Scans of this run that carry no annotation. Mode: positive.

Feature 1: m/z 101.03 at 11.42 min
strong, over 25%: 101.071 101.035 101.108
weak, up to 25%: 101.079 100.957

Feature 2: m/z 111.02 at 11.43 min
strong, over 25%: 102.957 106.015

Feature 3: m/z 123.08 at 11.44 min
strong, over 25%: 123.079
weak, up to 25%: 113.963

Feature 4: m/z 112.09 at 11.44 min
strong, over 25%: 112.087
weak, up to 25%: 100.510 100.957 100.520

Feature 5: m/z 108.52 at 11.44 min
strong, over 25%: 104.431

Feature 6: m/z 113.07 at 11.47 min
strong, over 25%: 113.071
weak, up to 25%: 100.957

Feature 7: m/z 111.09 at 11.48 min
strong, over 25%: 111.092
weak, up to 25%: 110.071 111.044 111.067 111.055

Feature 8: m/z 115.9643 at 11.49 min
strong, over 25%: 116.144
weak, up to 25%: 116.107 115.964 116.071

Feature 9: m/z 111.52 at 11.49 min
strong, over 25%: 100.957

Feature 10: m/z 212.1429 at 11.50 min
strong, over 25%: 212.143 181.101 120.081
weak, up to 25%: 119.061 170.190 149.132 166.077 141.164

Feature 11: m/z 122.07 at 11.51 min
strong, over 25%: 122.072
weak, up to 25%: 103.956 107.073

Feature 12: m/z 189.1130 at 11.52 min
strong, over 25%: 189.113 148.087 107.061
weak, up to 25%: 172.087

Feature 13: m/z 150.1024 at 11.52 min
strong, over 25%: 150.102
weak, up to 25%: 109.076 110.084 133.076 123.092 110.060 132.102 108.904 109.051

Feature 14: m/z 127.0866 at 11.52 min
strong, over 25%: 127.087 109.076
weak, up to 25%: 110.060 109.101 116.972

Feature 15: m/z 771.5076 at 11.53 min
strong, over 25%: 195.003 226.951 158.964
weak, up to 25%: 227.954 577.515 362.925 176.992

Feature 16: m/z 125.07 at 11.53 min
strong, over 25%: 125.071
weak, up to 25%: 107.061 108.064 108.056

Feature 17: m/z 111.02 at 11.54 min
strong, over 25%: 102.956 106.015
weak, up to 25%: 100.014

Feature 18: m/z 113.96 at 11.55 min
strong, over 25%: 113.964 100.006

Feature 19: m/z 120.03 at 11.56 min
strong, over 25%: 115.964 113.964 102.092
weak, up to 25%: 116.972

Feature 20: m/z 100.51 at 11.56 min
strong, over 25%: 100.076 100.957 100.112
weak, up to 25%: 100.511

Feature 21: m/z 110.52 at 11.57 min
strong, over 25%: 110.072

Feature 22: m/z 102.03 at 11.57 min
strong, over 25%: 100.006

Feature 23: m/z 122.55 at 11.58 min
strong, over 25%: 100.025
weak, up to 25%: 118.035 113.964

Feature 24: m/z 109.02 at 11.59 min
strong, over 25%: 109.076 109.101 109.065

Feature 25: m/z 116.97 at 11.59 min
strong, over 25%: 113.964 116.972
weak, up to 25%: 100.112

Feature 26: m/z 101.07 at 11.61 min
strong, over 25%: 101.071 101.079 101.061
weak, up to 25%: 100.957 100.989

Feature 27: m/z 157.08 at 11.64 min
strong, over 25%: 115.964
weak, up to 25%: 126.955 157.084 133.976 133.950 144.966 151.960 113.964 105.955 123.966

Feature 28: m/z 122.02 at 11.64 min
strong, over 25%: 122.019 116.966
weak, up to 25%: 104.009

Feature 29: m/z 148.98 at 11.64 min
strong, over 25%: 148.977 130.966 105.034 107.951 121.028
weak, up to 25%: 125.961 131.049 121.966 121.101 115.970 141.969

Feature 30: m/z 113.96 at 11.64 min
strong, over 25%: 113.964 114.091

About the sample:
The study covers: Homo sapiens, Felis catus
MS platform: qExactive
Preparation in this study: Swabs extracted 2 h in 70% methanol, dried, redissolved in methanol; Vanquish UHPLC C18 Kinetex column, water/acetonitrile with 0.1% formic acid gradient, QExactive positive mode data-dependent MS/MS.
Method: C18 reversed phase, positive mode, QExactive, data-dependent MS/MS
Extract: 70% methanol swab extract
Title: Fermentation Festival Samples GNPS
